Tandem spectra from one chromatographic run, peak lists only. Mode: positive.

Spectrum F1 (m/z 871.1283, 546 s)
ProductMz	Intensity
81.030	25
87.043	12
117.092	40
175.133	15
186.129	10
233.180	17
264.177	9
291.216	17
300.969	9
337.101	15
365.132	19
371.239	13
487.338	11
583.425	16
587.553	12
592.266	10
593.269	19
594.269	15
621.413	15
715.676	12
758.482	11
786.025	10
786.524	14
867.582	12
867.650	12
868.640	21
868.932	13
871.129	100

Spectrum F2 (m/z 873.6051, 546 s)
ProductMz	Intensity
81.030	2
117.089	4
175.131	4
186.125	3
195.103	1
207.123	1
233.170	1
244.164	1
291.214	1
302.208	1
313.200	2
331.733	1
337.110	1
371.245	1
505.315	1
559.515	1
587.555	1
592.263	1
593.266	2
734.824	1
822.897	1
862.599	1
870.129	2
870.617	2
871.127	13
871.467	1
871.628	22
873.603	100

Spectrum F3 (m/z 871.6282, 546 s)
ProductMz	Intensity
99.081	7
117.093	10
175.130	24
207.133	5
215.146	8
233.173	8
273.184	9
291.219	7
337.111	11
339.114	5
429.289	9
445.281	6
508.846	6
593.273	18
621.415	9
713.500	5
737.503	7
853.584	7
862.645	6
863.103	6
863.635	6
865.903	7
868.534	7
868.656	10
869.150	6
869.700	8
870.115	9
871.628	100

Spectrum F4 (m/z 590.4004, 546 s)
ProductMz	Intensity
587.550	100
588.554	35
590.398	25

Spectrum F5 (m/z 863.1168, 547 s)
ProductMz	Intensity
81.030	11
99.080	18
101.097	15
115.075	25
117.091	100
118.093	13
159.136	9
175.134	85
176.133	10
186.125	31
206.138	7
215.147	23
233.176	43
234.181	12
244.166	22
258.164	7
273.186	24
291.219	25
299.732	6
302.208	20
331.225	18
337.101	6
349.257	9
447.313	7
505.346	7
563.397	6
796.542	7
863.114	11

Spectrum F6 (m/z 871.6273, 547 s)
ProductMz	Intensity
101.095	19
117.091	32
157.121	11
175.133	27
186.121	10
194.977	9
233.179	12
244.167	10
255.159	8
273.193	10
313.199	11
337.105	9
360.248	12
365.136	13
371.240	10
447.293	13
533.251	17
563.378	12
593.282	23
594.276	14
815.048	10
851.561	11
868.653	10
869.164	9
869.656	10
869.681	11
870.120	12
871.630	100

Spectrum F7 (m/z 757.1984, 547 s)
ProductMz	Intensity
81.030	53
87.044	100
99.080	78
115.076	48
117.089	41
157.121	38
175.132	99
215.147	43
233.173	69
247.831	41
267.179	43
304.220	28
331.216	38
389.257	37
445.233	32
447.284	33
448.300	32
467.308	57
505.335	53
525.348	76
526.357	29
612.416	35
679.454	47
737.497	33
754.022	30
754.049	34
754.501	36
755.042	29

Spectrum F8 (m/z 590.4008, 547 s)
ProductMz	Intensity
175.132	5
310.309	8
587.550	100
588.388	5
588.555	47
590.404	43

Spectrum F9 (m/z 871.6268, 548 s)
ProductMz	Intensity
81.034	6
87.045	5
115.077	8
117.091	40
175.138	10
176.135	8
186.123	10
215.145	14
233.172	10
244.164	14
273.183	14
274.197	6
291.219	12
365.141	8
389.249	6
533.258	9
593.270	12
661.449	7
785.523	9
786.032	11
786.540	6
862.608	8
867.663	7
868.649	11
869.147	14
869.647	6
870.110	15
871.624	100

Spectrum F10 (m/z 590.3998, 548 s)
ProductMz	Intensity
310.316	7
587.551	100
588.421	4
588.552	50
590.401	42

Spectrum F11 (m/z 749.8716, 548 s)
ProductMz	Intensity
81.033	23
87.043	37
99.080	32
108.085	37
115.075	30
117.090	52
137.107	25
157.121	39
166.129	34
175.133	100
186.121	36
195.150	22
204.154	14
206.138	13
215.152	34
224.169	13
233.172	42
273.195	27
279.199	34
298.878	15
302.207	13
429.271	14
563.364	15
679.450	17
737.501	15
746.533	28
746.856	15
747.498	22

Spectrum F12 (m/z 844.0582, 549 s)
ProductMz	Intensity
81.032	8
87.044	23
99.079	6
118.099	4
186.125	5
200.127	5
269.191	5
337.103	9
338.103	7
365.141	7
678.601	13
820.550	12
821.074	10
839.913	7
840.113	5
840.598	8
840.789	6
840.904	13
841.087	39
841.240	14
841.493	5
841.580	51
841.677	13
841.895	11
841.941	7
842.085	16
842.231	8
844.063	100

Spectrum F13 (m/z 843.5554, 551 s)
ProductMz	Intensity
87.044	16
115.074	2
117.094	2
145.069	2
200.122	2
203.127	2
229.125	2
241.106	2
258.163	3
262.249	2
316.202	2
337.106	4
820.546	6
820.999	2
821.049	5
821.554	4
822.062	3
824.664	2
839.252	2
839.609	2
840.267	2
840.592	2
840.898	3
841.080	24
841.230	7
841.572	34
841.913	9
843.556	100

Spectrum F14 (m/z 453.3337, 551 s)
ProductMz	Intensity
94.063	4
109.103	4
137.131	8
157.111	4
162.918	3
187.036	72
188.036	4
273.234	4
284.813	9
300.992	4
397.364	4
404.983	4
408.424	4
417.393	3
453.333	100

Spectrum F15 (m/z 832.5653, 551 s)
ProductMz	Intensity
81.030	15
87.044	100
99.077	10
115.076	11
117.092	26
145.085	15
175.132	19
186.124	16
200.121	32
203.125	31
215.147	20
229.138	41
233.177	13
235.154	8
258.159	16
261.172	19
287.688	15
316.199	11
337.108	16
359.203	9
387.231	10
467.311	9
533.331	10
793.516	8
828.556	8
829.082	8
829.631	9
830.030	8

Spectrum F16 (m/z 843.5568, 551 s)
ProductMz	Intensity
81.031	3
87.044	12
101.096	2
117.090	3
145.085	2
175.132	2
200.121	2
203.127	2
262.247	3
337.102	6
338.109	3
341.190	2
756.490	2
791.519	3
795.537	2
820.560	6
821.051	4
822.692	2
839.592	2
840.244	3
840.898	2
841.079	22
841.243	4
841.581	38
841.689	2
841.815	2
841.915	4
843.557	100

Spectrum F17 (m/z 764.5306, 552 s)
ProductMz	Intensity
81.030	5
101.070	4
101.095	8
117.091	7
157.124	5
175.134	5
186.123	6
215.168	4
233.179	5
267.171	5
313.193	4
389.254	4
447.294	9
467.317	5
505.334	6
612.429	4
612.914	4
621.415	4
622.408	4
679.466	7
737.507	4
738.499	4
757.538	5
761.215	4
762.199	8
762.535	20
762.870	21
764.528	100

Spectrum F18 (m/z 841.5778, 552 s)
ProductMz	Intensity
87.045	53
101.096	6
117.088	4
175.132	4
197.112	4
200.098	4
203.124	8
229.142	5
233.174	6
272.176	4
312.692	4
319.216	4
337.103	21
338.105	5
649.407	4
763.474	4
820.553	12
821.049	16
821.553	7
822.682	6
837.583	5
837.941	4
838.603	13
839.098	15
839.364	6
839.591	10
839.919	11
841.580	100

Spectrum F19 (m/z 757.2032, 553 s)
ProductMz	Intensity
87.044	48
99.081	93
115.074	40
117.091	72
157.121	72
175.131	99
233.174	83
267.178	39
286.861	41
302.205	42
305.877	61
360.249	41
363.919	46
381.255	42
389.251	46
409.267	69
438.289	72
447.297	100
467.815	52
496.330	48
496.832	63
525.349	57
554.367	47
563.378	57
583.396	54
612.416	56
621.414	41
737.503	54

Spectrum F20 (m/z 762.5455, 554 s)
ProductMz	Intensity
99.080	71
101.071	30
101.097	45
115.076	64
117.091	92
157.121	77
159.136	45
160.145	31
175.133	100
206.139	32
215.148	30
233.175	56
267.182	67
273.185	71
337.105	32
345.234	33
360.248	33
389.244	32
438.290	40
438.792	51
447.301	37
496.336	81
505.322	40
554.876	33
679.460	48
737.504	60
738.519	51
760.885	38

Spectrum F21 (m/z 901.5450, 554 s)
ProductMz	Intensity
117.090	13
331.266	7
486.203	7
489.186	8
489.238	13
502.210	8
517.220	22
518.227	14
536.241	9
545.213	22
546.218	9
563.230	19
573.208	7
595.258	12
605.236	21
606.236	18
607.241	8
622.244	10
623.247	100
624.258	37
625.269	11
733.641	9
898.948	6
899.133	9
899.621	6
899.758	7
899.948	8
901.540	67

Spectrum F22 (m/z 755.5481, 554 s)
ProductMz	Intensity
81.031	44
87.043	40
117.090	89
157.121	51
175.132	85
215.143	62
233.176	51
247.831	72
267.176	55
305.869	48
380.248	48
380.750	62
389.251	38
409.272	64
438.288	100
447.293	48
467.311	60
467.811	38
496.331	72
505.341	61
525.352	64
525.851	48
554.367	48
563.375	39
583.898	41
621.416	47
679.456	46
738.503	40

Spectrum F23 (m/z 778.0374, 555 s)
ProductMz	Intensity
81.033	6
87.041	6
101.069	6
117.090	16
157.124	5
175.130	6
206.151	6
218.146	6
233.175	5
323.232	6
337.104	5
418.266	4
430.284	6
438.280	6
524.341	5
621.419	5
641.439	4
693.996	5
738.786	4
748.906	4
758.508	5
774.539	7
775.058	19
775.234	5
775.550	10
776.056	7
776.532	11
778.036	100

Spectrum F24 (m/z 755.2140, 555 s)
ProductMz	Intensity
87.043	35
99.080	85
101.096	44
117.091	100
157.121	42
175.132	55
186.125	31
206.139	29
215.140	42
233.176	38
244.169	28
267.179	50
273.187	40
305.872	50
325.217	42
344.899	27
409.269	66
438.288	43
447.289	32
467.311	35
496.328	44
496.826	30
505.337	38
516.348	25
525.351	28
563.374	40
583.389	39
737.500	29

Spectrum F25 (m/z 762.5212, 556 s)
ProductMz	Intensity
81.031	12
99.082	16
101.096	11
115.074	19
117.092	21
157.120	16
175.133	30
235.165	12
244.171	13
267.177	15
302.206	13
363.918	13
409.261	15
409.764	16
438.291	15
447.293	13
467.307	16
505.336	16
525.356	11
563.371	17
583.892	14
621.415	13
679.457	25
728.485	11
737.493	24
760.035	26
760.542	25
762.513	100

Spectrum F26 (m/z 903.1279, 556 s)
ProductMz	Intensity
117.091	5
213.168	4
233.173	4
337.108	5
490.214	4
517.221	6
535.229	6
545.216	8
564.230	6
573.214	7
574.216	5
605.238	12
622.237	5
623.246	34
624.258	10
625.254	5
738.505	4
874.568	4
891.643	4
892.142	5
898.959	4
899.619	5
900.143	21
900.637	16
901.155	15
901.545	30
901.611	21
903.123	100

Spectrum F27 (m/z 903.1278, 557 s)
ProductMz	Intensity
87.045	2
117.091	4
175.131	2
311.212	2
365.128	3
499.213	4
545.212	6
545.362	3
559.524	2
563.226	4
564.235	4
595.256	3
605.161	4
605.240	6
606.231	4
622.247	4
623.250	17
624.252	9
732.659	3
899.622	6
899.953	4
900.142	13
900.292	3
900.656	22
901.152	11
901.547	22
901.616	13
903.126	100

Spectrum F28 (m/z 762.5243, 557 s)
ProductMz	Intensity
81.031	17
87.041	13
101.069	11
157.123	22
166.129	16
175.131	16
186.125	15
264.184	11
305.870	10
306.208	14
331.228	12
389.252	13
409.272	12
445.272	12
496.330	10
496.839	12
525.349	10
554.370	14
563.380	12
612.415	11
621.424	14
679.463	16
737.505	25
738.506	10
760.035	24
760.541	17
760.889	10
762.521	100

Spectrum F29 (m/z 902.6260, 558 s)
ProductMz	Intensity
87.046	3
101.096	2
117.091	8
175.130	2
337.116	2
365.133	2
389.271	2
500.176	2
545.213	4
573.222	2
605.249	7
607.275	2
622.237	2
623.253	11
625.232	2
732.652	3
735.444	3
786.538	2
842.220	3
892.150	2
898.660	3
899.153	2
899.630	4
900.144	15
900.544	3
900.642	18
900.895	2
902.623	100

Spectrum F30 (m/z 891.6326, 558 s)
ProductMz	Intensity
81.033	20
99.079	16
115.077	37
117.091	100
157.112	15
159.138	17
175.132	64
176.136	12
186.121	20
215.145	40
233.176	76
244.167	30
255.152	15
270.707	18
273.187	42
291.215	29
299.734	13
302.206	16
331.231	12
371.239	13
389.258	22
407.301	13
545.373	19
621.410	12
793.532	16
887.596	35
888.083	15
888.596	16

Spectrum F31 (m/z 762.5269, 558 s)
ProductMz	Intensity
87.045	13
99.080	18
101.070	11
101.097	8
117.091	18
157.121	14
175.122	7
206.139	9
233.177	13
235.163	8
313.197	10
344.902	9
409.269	9
447.293	11
467.312	16
496.325	10
524.350	7
525.347	20
554.369	8
563.373	10
621.411	13
679.467	16
737.514	10
739.507	8
760.029	19
760.542	22
760.878	15
762.528	100

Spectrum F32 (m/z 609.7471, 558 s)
ProductMz	Intensity
81.030	4
117.090	12
175.132	11
186.122	5
199.074	5
233.177	14
247.048	3
261.108	4
267.182	4
274.186	4
282.200	4
287.176	4
301.210	5
302.713	5
325.215	5
327.186	4
331.229	4
389.242	5
469.099	4
588.384	4
606.401	5
607.495	4
609.750	100

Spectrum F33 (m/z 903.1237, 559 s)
ProductMz	Intensity
81.031	2
115.109	1
117.090	7
175.133	4
186.124	2
215.144	3
233.173	5
273.203	1
291.206	1
302.721	2
517.227	2
587.548	2
605.241	2
623.244	6
624.252	2
795.549	1
899.143	3
899.287	2
899.605	3
899.955	2
900.155	22
900.335	1
900.650	15
900.976	2
901.032	2
901.153	12
901.556	12
903.127	100

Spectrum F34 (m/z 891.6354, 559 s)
ProductMz	Intensity
99.080	16
101.089	7
117.091	100
157.127	12
175.131	61
186.122	18
213.162	7
214.140	16
215.144	15
233.133	7
233.177	51
244.165	23
255.154	8
273.188	10
291.221	17
302.209	15
331.257	7
331.736	6
407.322	6
487.316	6
503.325	6
505.345	8
549.246	6
619.410	7
621.419	9
853.600	6
887.588	7
888.090	11

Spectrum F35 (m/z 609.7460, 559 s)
ProductMz	Intensity
81.031	5
101.096	6
109.088	5
115.076	5
117.090	11
157.115	4
175.137	9
215.147	5
244.169	6
248.166	5
296.164	4
324.255	5
350.224	5
364.222	5
389.250	5
396.935	7
442.311	6
513.010	6
516.339	5
604.198	5
609.744	100

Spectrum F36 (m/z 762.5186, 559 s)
ProductMz	Intensity
81.031	34
99.080	19
101.070	24
101.096	15
117.089	18
175.129	32
177.112	14
233.175	38
305.880	19
409.263	24
409.784	13
438.291	27
438.793	19
466.302	19
467.312	26
467.811	14
496.329	19
505.340	40
525.346	15
554.380	15
563.370	22
621.418	22
661.450	17
679.461	18
737.495	31
760.036	25
760.532	18
762.515	100

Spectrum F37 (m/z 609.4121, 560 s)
ProductMz	Intensity
82.039	4
87.041	5
117.092	15
118.094	5
154.113	4
157.100	6
165.088	4
175.133	10
176.134	7
186.123	10
215.147	8
247.833	9
255.157	6
265.135	6
267.847	4
273.186	7
283.266	7
292.330	4
302.205	4
310.316	6
409.267	5
467.325	4
497.343	6
554.883	4
565.586	4
606.425	4
607.414	4
609.414	100

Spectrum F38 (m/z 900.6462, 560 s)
ProductMz	Intensity
87.043	29
101.100	15
117.092	27
118.094	8
146.112	8
157.121	17
175.135	26
186.122	8
233.177	11
273.201	13
291.217	14
337.104	9
505.319	8
542.385	10
735.484	15
764.212	9
795.220	9
815.410	10
815.574	9
841.575	27
841.675	8
842.929	9
873.547	11
891.290	9
896.708	20
897.728	9
898.174	12
900.648	100

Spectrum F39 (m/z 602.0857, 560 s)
ProductMz	Intensity
81.031	32
117.092	45
166.128	48
175.108	27
175.132	33
186.125	100
190.902	31
229.155	19
233.177	33
244.166	37
248.162	26
251.097	18
267.175	17
302.214	21
303.216	18
313.194	19
322.205	19
335.043	19
337.101	18
365.140	24
384.158	21
438.292	18
496.345	20
503.328	21
516.847	21
598.721	22
599.383	24
599.778	18

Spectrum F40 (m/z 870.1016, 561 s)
ProductMz	Intensity
87.045	23
117.094	7
203.128	11
233.174	8
247.827	5
280.262	10
309.278	12
337.102	7
365.137	9
533.252	8
534.258	6
593.275	8
594.278	8
692.655	18
693.656	9
710.667	70
711.671	21
786.516	5
787.044	5
821.053	6
849.577	26
850.086	19
850.580	8
851.117	5
866.099	10
867.625	11
868.118	11
870.099	100

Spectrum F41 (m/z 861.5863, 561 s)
ProductMz	Intensity
81.031	21
87.044	100
88.049	9
102.101	7
117.092	27
175.132	15
186.124	9
189.123	8
200.120	18
203.128	41
229.144	28
233.174	15
244.172	8
258.165	25
261.178	11
284.706	10
287.190	16
291.218	7
313.725	8
316.209	13
337.102	10
358.809	9
365.132	7
374.748	7
417.235	7
778.540	9
857.570	8
858.577	10

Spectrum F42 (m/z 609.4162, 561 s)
ProductMz	Intensity
75.039	3
77.060	3
115.074	3
175.130	3
186.127	3
215.144	5
247.828	11
267.179	13
273.183	3
302.716	5
308.046	3
331.238	5
350.220	3
389.242	3
409.274	4
440.307	3
503.321	3
528.366	3
563.551	4
603.418	3
606.435	4
609.414	100

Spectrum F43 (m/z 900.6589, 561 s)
ProductMz	Intensity
87.047	39
115.076	45
117.093	100
173.117	27
175.131	43
273.190	32
309.229	24
313.191	22
365.136	23
371.046	24
587.549	22
623.248	24
625.292	25
691.349	21
735.492	27
815.510	37
841.884	25
842.243	56
842.602	24
848.253	24
853.582	31
887.308	22
892.131	27
893.979	25
896.750	38
896.908	24
897.687	34
898.173	32

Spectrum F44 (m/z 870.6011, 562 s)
ProductMz	Intensity
81.031	7
87.043	22
145.086	6
166.130	7
175.135	11
203.128	7
207.127	7
262.255	12
280.264	8
313.205	7
365.137	10
533.246	8
593.273	10
674.642	8
692.658	13
693.661	15
710.669	74
711.661	23
849.579	33
850.073	22
851.073	7
867.547	6
867.616	12
867.675	6
868.122	13
868.552	6
868.658	6
870.603	100

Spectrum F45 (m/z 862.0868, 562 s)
ProductMz	Intensity
81.031	28
87.044	100
99.079	20
101.093	11
115.074	19
117.091	20
119.087	9
146.095	8
175.136	18
186.120	10
190.899	8
200.122	26
203.128	42
204.133	10
215.147	7
217.002	8
229.140	25
233.173	22
255.160	12
258.163	16
273.186	8
287.192	8
291.218	14
316.204	20
345.220	7
374.247	8
533.335	7
823.503	7

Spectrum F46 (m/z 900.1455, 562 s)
ProductMz	Intensity
87.044	32
117.089	60
186.125	36
200.107	21
213.114	17
260.234	16
281.173	17
337.101	16
429.089	16
447.309	31
487.333	25
545.411	16
587.552	21
588.547	16
679.452	24
764.874	17
772.288	16
815.036	20
842.253	28
843.163	17
853.585	18
876.151	17
895.642	29
895.710	29
896.688	36
897.649	46
897.965	25
900.153	100

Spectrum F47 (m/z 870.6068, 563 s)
ProductMz	Intensity
81.029	14
87.045	87
117.089	22
145.085	13
175.132	28
203.124	25
262.253	15
280.264	36
337.099	24
533.251	16
593.287	18
692.660	63
693.645	15
694.676	13
710.669	100
711.666	41
712.667	21
821.053	14
849.580	41
850.072	32
850.582	38
851.087	17
866.697	15
867.611	21
867.664	15
868.124	22
868.630	25
870.603	79

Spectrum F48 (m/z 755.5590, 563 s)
ProductMz	Intensity
99.080	60
101.095	67
115.074	48
117.090	71
157.121	78
175.133	57
186.124	73
215.148	49
233.172	49
267.173	75
273.186	42
305.873	52
313.196	49
325.218	56
389.248	40
409.265	100
438.292	83
447.288	74
467.314	70
467.811	55
496.333	94
505.333	80
524.342	40
525.351	71
554.374	64
621.414	50
679.457	49
737.506	58

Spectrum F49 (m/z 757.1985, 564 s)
ProductMz	Intensity
87.044	47
99.078	67
101.096	61
117.091	100
157.118	53
175.133	92
186.122	70
233.174	69
244.163	47
247.830	96
248.164	49
267.180	65
313.194	50
325.219	44
389.251	63
409.264	55
409.768	42
467.309	100
496.328	63
496.838	44
505.335	84
525.357	61
525.856	49
554.368	48
563.378	76
621.417	80
679.449	57
737.503	77

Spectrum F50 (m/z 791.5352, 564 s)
ProductMz	Intensity
87.046	19
101.096	15
103.081	8
117.091	23
131.030	8
157.120	11
175.124	12
186.124	9
200.123	9
206.140	16
213.165	8
291.218	11
301.858	8
366.063	8
428.388	9
563.383	8
583.342	8
689.467	8
763.062	8
769.540	15
787.547	13
787.766	12
788.559	20
789.026	14
789.061	13
789.569	27
789.640	12
791.538	100

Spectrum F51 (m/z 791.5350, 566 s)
ProductMz	Intensity
74.987	4
87.042	4
99.080	12
101.096	7
117.091	15
157.124	11
175.132	7
179.187	4
215.164	9
233.171	5
234.173	6
235.168	5
262.196	4
299.739	7
322.229	4
337.101	4
356.264	5
447.288	5
620.351	5
747.488	5
765.190	6
768.535	14
769.517	4
787.542	12
788.047	8
789.055	21
789.559	27
791.532	100

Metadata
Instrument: maXis
Run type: blank
Study: Danone fermentation study
